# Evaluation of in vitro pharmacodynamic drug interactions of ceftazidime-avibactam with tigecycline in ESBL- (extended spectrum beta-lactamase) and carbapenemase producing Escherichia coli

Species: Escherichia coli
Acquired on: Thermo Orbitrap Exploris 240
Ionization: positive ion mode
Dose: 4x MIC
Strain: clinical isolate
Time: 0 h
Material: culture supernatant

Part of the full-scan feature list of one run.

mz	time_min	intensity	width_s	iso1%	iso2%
90.0548	12.97	3.6e6	5	-	-
104.0704	12.97	2.2e6	9	-	-
364.1348	12.97	8.8e5	6	-	-
176.1157	13.00	8.4e6	5	7	-
523.3416	13.00	4.8e6	6	20	-
70.0650	13.00	4.6e6	5	6	-
697.4527	13.00	1.7e6	5	32	-
355.2504	13.00	8.7e5	7	-	-
512.2931	13.00	6.7e5	7	-	-
158.0922	13.02	8.2e6	9	8	-
130.0973	13.02	1.9e6	8	-	-
180.1353	13.02	9.2e5	8	-	-
60.0555	13.02	7.5e5	6	-	-
399.2380	13.03	1.8e6	10	18	-
157.1082	13.03	1.8e6	8	-	-
175.1509	13.03	1.3e6	7	-	-
175.1112	13.03	1.1e6	10	-	-
197.1006	13.03	1.0e6	8	-	-
112.0868	13.03	6.0e5	13	-	-
333.2129	13.05	8.3e6	11	14	-
176.1157	13.05	7.7e6	5	-	-
72.0806	13.05	3.6e6	13	-	-
70.0650	13.06	4.7e6	78	-	-
90.0548	13.06	3.9e6	5	-	-
150.0581	13.06	3.7e6	43	-	-
188.1755	13.08	4.1e6	6	12	-
633.3382	13.08	6.2e5	9	71	-
227.1137	13.10	1.2e6	7	-	-
285.0843	13.11	1.8e6	9	10	-
201.1106	13.11	8.0e5	5	18	-
401.2139	13.13	1.1e6	6	17	-
429.2452	13.13	5.9e5	7	-	-
416.2248	13.14	6.9e5	11	20	-
118.0861	13.16	4.8e6	5	-	-
416.1659	13.16	1.4e6	6	19	-
311.1729	13.16	1.0e6	6	-	-
84.0791	13.16	6.1e5	6	-	-
90.0548	13.17	3.8e6	18	-	-
303.1118	13.17	3.1e6	6	10	4
244.1653	13.19	5.5e6	18	11	-
86.0963	13.19	5.3e6	14	-	-
272.1714	13.19	1.8e6	19	12	-
569.7771	13.19	8.3e5	7	-	-
256.6449	13.19	7.5e5	7	-	-
479.7236	13.19	7.0e5	9	-	-
512.2822	13.20	1.2e6	7	25	-
131.1289	13.22	5.4e6	6	5	-
72.0806	13.22	3.5e6	11	-	-
346.2081	13.23	2.3e6	7	19	-
157.1082	13.23	1.6e6	6	-	-
286.1506	13.23	7.3e5	6	-	-
213.0980	13.25	1.4e6	7	-	-
228.4161	13.25	7.9e5	10	-	-
148.1096	13.26	5.3e6	10	8	-
101.1072	13.26	1.3e6	9	-	-
371.2319	13.26	9.9e5	13	-	-
147.1094	13.28	5.6e6	7	-	-
147.1164	13.28	4.4e6	10	-	-
147.1174	13.28	2.1e6	9	-	-
147.0875	13.28	1.6e6	6	-	-
655.3397	13.28	6.2e5	11	-	-
153.1327	13.30	6.3e6	10	-	-
269.1493	13.30	2.5e6	8	16	-
147.1362	13.30	1.8e6	7	-	-
173.1283	13.30	1.7e6	12	14	-
136.1062	13.30	1.6e6	10	-	-
147.1184	13.30	1.4e6	9	-	-
317.1928	13.30	7.8e5	9	-	-
131.0831	13.30	6.8e5	9	-	-
439.2182	13.31	4.4e6	6	20	-
358.2081	13.31	1.5e6	13	26	-
130.0894	13.31	1.5e6	6	-	-
147.1382	13.31	1.1e6	8	-	-
130.1054	13.31	8.3e5	12	-	-
373.2077	13.31	7.2e5	8	-	-
284.1714	13.31	6.3e5	9	-	-
147.0889	13.33	1.4e6	6	-	-
467.2243	13.33	6.7e5	6	-	-
225.1265	13.34	4.2e6	12	9	-
277.1390	13.34	2.6e6	6	13	-
147.1372	13.34	1.8e6	10	-	-
542.2924	13.34	1.7e6	8	-	-
459.2670	13.34	7.7e5	7	-	-
290.1455	13.36	5.7e6	6	13	-
147.1087	13.36	4.1e6	10	-	-
333.2128	13.37	5.9e6	7	17	-
375.2234	13.37	4.8e6	7	19	3
396.2364	13.37	1.1e6	10	42	-
569.7769	13.37	9.6e5	12	72	-
86.0963	13.39	6.3e6	14	-	-
490.2502	13.39	4.0e6	6	25	-
695.8287	13.39	1.0e6	11	-	-
103.1228	13.40	6.2e5	7	-	-
70.0650	13.42	4.0e6	8	-	-
507.2773	13.42	3.2e6	10	50	-
557.3033	13.42	2.5e6	8	24	-
331.2085	13.42	1.3e6	9	18	-
118.0861	13.43	4.6e6	19	-	-
285.2030	13.43	4.0e6	8	14	-
218.1497	13.43	2.5e6	7	11	-
104.0705	13.43	2.2e6	21	-	-
695.3276	13.43	1.3e6	13	-	-
494.3080	13.43	7.4e5	14	-	-
388.2188	13.43	6.8e5	9	-	-
205.1181	13.45	8.3e5	6	-	-
662.3112	13.45	6.7e5	19	30	-
247.6578	13.45	6.4e5	7	-	-
90.0548	13.47	3.6e6	10	-	-
72.0806	13.47	3.4e6	10	-	-
258.1446	13.47	9.0e5	7	-	-
143.1052	13.47	6.6e5	8	-	-
249.0451	13.48	1.7e6	6	-	-
241.0310	13.48	1.7e6	6	6	9
245.0380	13.48	1.4e6	6	-	-
150.0581	13.50	3.4e6	9	-	-
304.1613	13.51	2.2e6	5	11	-
74.0599	13.51	1.3e6	44	-	-
304.1743	13.51	8.7e5	6	-	-
278.6509	13.51	6.7e5	8	21	-
70.0650	13.53	3.9e6	5	-	-
526.2431	13.56	6.8e5	10	51	-
213.0981	13.57	6.3e6	6	9	-
555.2768	13.59	1.2e6	8	28	-
690.3117	13.59	1.2e6	11	60	-
289.1868	13.59	8.3e5	8	14	-
397.2555	13.60	2.7e6	9	19	-
104.0704	13.60	2.1e6	4	-	-
243.1086	13.60	1.5e6	8	9	6
290.1456	13.60	1.4e6	6	9	-
501.3754	13.60	1.1e6	11	25	-
251.1915	13.60	8.3e5	9	24	-
115.0864	13.62	1.3e6	7	-	-
427.7091	13.62	1.0e6	12	46	-
133.0970	13.64	2.9e6	3	-	-
277.1391	13.64	2.5e6	6	13	-
150.0581	13.65	3.4e6	7	-	-
354.1769	13.65	1.0e6	7	19	-
247.1532	13.65	9.0e5	6	-	-
360.1987	13.65	7.3e5	6	16	-
409.7525	13.67	6.8e5	10	-	-
276.1553	13.68	2.4e6	6	11	-
104.0705	13.70	2.3e6	9	-	-
70.0650	13.71	7.7e6	11	-	-
490.2503	13.71	2.3e6	7	25	-
84.0806	13.73	1.7e6	4	-	-
766.8692	13.73	6.0e5	12	79	-
90.0548	13.74	3.7e6	15	-	-
262.1395	13.74	3.0e6	6	11	-
301.2231	13.74	2.5e6	17	-	-
106.0497	13.74	1.4e6	13	-	-
258.1942	13.74	1.0e6	6	9	-
129.1021	13.76	4.1e6	11	-	-
240.1705	13.76	8.7e5	6	16	-
118.0861	13.78	4.5e6	6	-	-
588.4070	13.78	2.9e6	9	31	6
86.0963	13.79	5.2e6	15	-	-
294.7073	13.79	2.6e6	8	33	-
72.0806	13.81	3.3e6	12	-	-
74.0599	13.81	1.1e6	15	-	-
577.7748	13.81	7.9e5	14	52	-
450.7118	13.81	7.0e5	6	40	-
275.1711	13.82	7.0e6	6	12	-
266.1659	13.82	7.2e5	6	25	-
243.1085	13.84	2.2e6	6	8	-
86.0963	13.85	5.0e6	10	-	-
118.0861	13.85	4.7e6	7	-	-
425.2616	13.85	4.0e6	9	19	3
133.0970	13.85	3.3e6	6	-	-
256.6449	13.85	7.2e5	14	-	-
374.2144	13.85	6.1e5	8	-	-
84.0804	13.87	1.4e6	4	-	-
213.1345	13.87	1.1e6	10	24	-
425.2140	13.87	7.8e5	7	24	-
72.0806	13.88	3.1e6	8	-	-
277.1634	13.88	9.0e5	10	-	-
390.2093	13.88	6.1e5	8	-	-
467.7056	13.90	9.2e5	7	43	-
90.0548	13.91	3.6e6	11	-	-
200.1392	13.91	2.1e6	8	11	-
219.1471	13.91	1.0e6	14	14	-
690.8131	13.93	1.7e6	14	46	-
360.1987	13.94	1.1e6	6	13	-
218.1431	13.94	6.0e5	13	-	-
479.2224	13.94	6.0e5	9	40	-
118.0861	13.96	4.4e6	4	-	-
72.0806	13.98	3.1e6	4	-	-
690.3117	13.98	2.4e6	15	33	-
249.1577	13.98	6.0e5	14	-	-
129.1021	13.99	2.0e6	8	-	-
201.1232	14.01	2.7e6	9	12	-
118.0861	14.02	4.4e6	6	-	-
106.0497	14.02	1.2e6	9	-	-
218.1550	14.02	6.7e5	15	-	-
294.1479	14.07	7.1e6	9	12	5
120.0654	14.07	3.4e6	5	-	-
72.0806	14.07	3.4e6	16	-	-
150.0581	14.07	3.3e6	41	-	-
186.0160	14.07	1.9e6	3	-	-
74.0599	14.07	1.1e6	5	-	-
577.2820	14.07	6.9e5	7	33	-
249.1636	14.08	4.8e6	15	7	-
230.1497	14.08	6.4e5	14	-	-
334.1606	14.10	9.1e5	6	19	-
86.0963	14.11	5.5e6	45	-	-
118.0861	14.11	4.4e6	4	-	-
120.0654	14.11	2.9e6	6	-	-
88.0392	14.13	3.6e6	8	-	-
290.1457	14.13	1.9e6	6	12	-
371.0249	14.13	1.4e6	7	8	-
405.1978	14.13	6.6e5	6	19	-
503.3183	14.14	9.5e5	7	21	-
405.2089	14.14	9.5e5	6	16	-
512.2822	14.14	8.1e5	8	21	-
252.1629	14.14	7.5e5	7	20	-
393.1985	14.14	7.0e5	7	34	-
256.6449	14.14	7.0e5	8	-	-
192.0865	14.14	6.9e5	20	-	-
559.7880	14.16	6.9e5	8	48	-
90.0548	14.17	3.4e6	5	-	-
120.0654	14.17	3.1e6	8	-	-
305.1584	14.17	7.4e5	6	-	-
361.1828	14.19	3.4e6	6	13	2
275.1712	14.19	8.9e5	7	12	-
303.1773	14.19	7.4e5	9	16	-
425.2141	14.20	3.0e6	6	20	-
333.1402	14.20	1.1e6	6	16	-
262.1508	14.22	6.2e6	6	9	-
262.1397	14.22	2.4e6	6	13	-
163.1075	14.22	8.4e5	3	-	-
532.2720	14.22	6.8e5	6	28	-
718.8646	14.25	2.0e6	15	70	-
287.1236	14.27	7.9e6	6	13	-
90.0548	14.27	3.4e6	5	-	-
573.2985	14.27	1.8e6	7	22	6
173.1283	14.27	1.6e6	7	9	-
106.0497	14.27	1.1e6	8	-	-
609.2606	14.27	9.0e5	5	30	-
130.0861	14.28	4.1e6	11	-	-
70.0650	14.28	4.0e6	14	-	-
347.1923	14.28	6.3e5	10	-	-
163.1076	14.30	4.6e6	6	5	-
333.1879	14.30	1.1e6	6	14	12
128.0705	14.30	9.5e5	17	-	-
222.6556	14.30	7.7e5	8	-	-
145.0970	14.30	6.7e5	7	-	-
529.7408	14.30	6.4e5	8	16	-
90.0548	14.31	3.7e6	5	-	-
338.1821	14.31	3.6e6	6	16	-
72.0806	14.31	3.5e6	11	-	-
84.0806	14.31	1.3e6	21	7	-
668.9930	14.31	1.2e6	18	-	-
261.1556	14.31	1.1e6	6	-	-
106.0497	14.31	1.1e6	19	-	-
318.2133	14.31	1.1e6	6	16	-
275.2075	14.31	7.5e5	20	16	-
120.0654	14.33	2.9e6	15	-	-
258.1447	14.34	2.5e6	6	11	-
285.1654	14.36	2.2e6	7	15	-
570.7853	14.36	8.3e5	12	70	-
494.3082	14.36	7.6e5	12	-	-
377.2030	14.36	6.4e5	8	21	-
669.3273	14.37	1.2e6	18	61	-
652.8199	14.37	9.8e5	9	72	-
297.0480	14.39	2.9e6	9	12	-
328.0629	14.39	1.1e6	6	-	-
310.1759	14.40	3.4e6	6	15	-
700.3527	14.40	6.5e5	9	47	-
118.0861	14.42	4.5e6	5	-	-
150.0581	14.42	3.2e6	7	7	-
447.2306	14.42	1.3e6	6	19	-
191.1197	14.42	6.2e5	5	-	-
590.8062	14.45	1.2e6	14	53	-
699.8510	14.45	8.7e5	12	35	-
74.0599	14.47	1.2e6	19	-	-
246.1559	14.47	6.3e5	7	-	-
190.6181	14.48	4.4e6	9	18	-
90.0548	14.48	3.8e6	12	-	-
360.1987	14.48	3.2e6	6	17	-
391.1935	14.48	2.6e6	8	19	-
322.7079	14.48	1.5e6	9	38	-
319.1721	14.48	1.1e6	6	19	-
613.3292	14.48	6.0e5	27	-	-
419.2371	14.48	6.0e5	7	-	-
208.6525	14.51	5.2e6	9	23	-
397.2688	14.51	1.4e6	8	-	-
269.1606	14.51	9.3e5	11	11	-
314.0980	14.53	4.2e6	10	15	-
89.1072	14.53	9.6e5	7	-	-
416.2977	14.54	8.4e6	8	17	3
277.1524	14.54	1.5e6	6	-	-
251.1663	14.54	9.2e5	8	32	-
551.3028	14.56	3.0e6	6	25	-
305.1584	14.56	1.7e6	6	-	-
259.1287	14.56	9.7e5	7	-	-
313.1392	14.57	6.3e5	8	27	-
531.3244	14.59	1.2e6	15	20	-
304.1504	14.59	8.2e5	6	-	-
269.1495	14.59	7.7e5	8	-	-
361.1828	14.59	7.1e5	7	18	-
266.1660	14.61	1.6e6	15	33	-
222.6556	14.61	9.4e5	6	-	-
422.1431	14.61	6.3e5	10	24	-
639.8120	14.62	1.1e6	12	54	-
218.1498	14.64	4.8e6	6	8	-
120.0806	14.64	1.6e6	27	-	-
276.1658	14.65	2.9e6	7	9	-
216.1341	14.65	1.4e6	6	8	-
235.1420	14.65	9.2e5	7	-	-
363.1871	14.67	7.6e5	6	15	-
150.0582	14.68	3.6e6	19	-	-
240.0500	14.68	1.9e6	8	12	-
291.1659	14.70	9.7e5	8	16	-
257.0531	14.70	6.6e5	10	-	-
402.2094	14.73	6.5e5	7	17	-
828.4014	14.74	9.6e5	12	80	-
427.0949	14.74	8.8e5	6	12	-
494.2459	14.74	8.3e5	15	52	-
503.3182	14.74	8.1e5	7	26	-
510.2158	14.74	6.9e5	6	19	-
275.1712	14.76	3.3e6	6	12	-
303.1773	14.76	2.4e6	6	15	-
316.6897	14.76	2.3e6	9	29	-
388.2916	14.76	1.1e6	7	19	-
242.0658	14.77	8.1e5	7	14	-
287.0636	14.77	6.9e5	9	-	-
248.1603	14.81	3.8e6	7	11	-
480.2390	14.81	1.1e6	13	-	-
632.3717	14.81	5.9e5	9	26	-
86.0963	14.82	5.5e6	6	-	-
118.0861	14.82	5.1e6	18	-	-
70.0650	14.82	4.1e6	28	-	-
90.0548	14.82	3.9e6	17	-	-
72.0806	14.82	3.7e6	6	-	-
132.0653	14.82	1.5e6	11	-	-
106.0497	14.82	1.2e6	14	-	-
573.2884	14.82	6.0e5	7	28	-
262.1396	14.84	4.9e6	6	12	-
433.2037	14.84	7.4e5	6	18	13
290.1456	14.85	6.5e6	6	10	-
719.8541	14.85	2.0e6	12	75	-
416.2977	14.85	1.7e6	8	22	-
208.6525	14.85	1.6e6	8	20	-
374.2759	14.85	1.4e6	8	17	-
480.5733	14.85	7.6e5	14	49	-
287.1480	14.85	6.7e5	9	27	-
235.1419	14.87	6.4e5	6	-	-
217.1181	14.88	1.3e6	6	11	-
129.1021	14.88	1.2e6	9	7	-
84.0806	14.88	1.1e6	20	-	-
405.1977	14.88	6.4e5	6	20	-
377.1665	14.90	8.2e5	6	14	-
431.2358	14.90	6.6e5	6	15	-
445.3130	14.90	6.5e5	8	18	-
289.1617	14.94	9.0e5	6	17	-
70.0650	14.96	4.1e6	5	-	-
261.1556	14.96	1.2e6	6	15	-
436.7325	14.96	8.8e5	13	41	-
390.2094	14.96	5.9e5	6	-	-
361.1828	14.99	2.3e6	6	14	-
199.1314	14.99	7.2e5	8	17	-
90.0548	15.01	3.7e6	9	-	-
106.0497	15.01	1.1e6	7	-	-
86.0963	15.02	5.7e6	12	-	-
118.0861	15.02	5.0e6	18	-	-
70.0650	15.02	4.2e6	4	-	-
333.1765	15.04	6.0e5	6	-	-
84.0806	15.05	7.9e5	3	-	-
132.0653	15.07	1.4e6	9	-	-
281.1512	15.07	7.0e5	6	-	-
304.1612	15.08	6.1e6	7	12	-
70.0650	15.08	3.7e6	6	-	-
434.1766	15.08	1.3e6	6	22	-
315.7000	15.10	6.8e5	7	34	-
276.1551	15.11	7.0e6	6	12	-
174.1348	15.11	3.2e6	6	7	-
187.1076	15.11	1.5e6	7	8	-
363.1872	15.14	7.0e5	6	15	-
106.0497	15.16	1.1e6	5	-	-
325.1602	15.16	1.1e6	6	17	-
391.1821	15.16	8.6e5	6	19	-
102.0548	15.16	8.6e5	192	-	-
150.0581	15.17	3.4e6	29	-	-
120.0653	15.17	3.4e6	192	-	-
72.0806	15.19	3.5e6	16	-	-
290.1457	15.19	7.0e5	6	11	-
555.2880	15.21	7.2e5	11	22	-
488.9052	15.21	6.2e5	23	51	-
194.6494	15.22	1.4e6	7	20	-
732.3519	15.22	1.0e6	20	64	-
146.1286	15.22	9.0e5	4	-	-
130.0861	15.24	2.1e6	6	-	-
74.0599	15.24	1.1e6	15	-	-
488.5707	15.27	7.9e5	22	-	-
86.0963	15.28	5.8e6	15	-	-
70.0650	15.28	4.1e6	29	-	-
90.0548	15.28	3.7e6	14	-	-
473.3443	15.28	1.4e6	9	27	-
118.0861	15.31	5.0e6	11	-	-
72.0806	15.31	3.5e6	6	-	-
130.0861	15.31	2.1e6	6	-	-
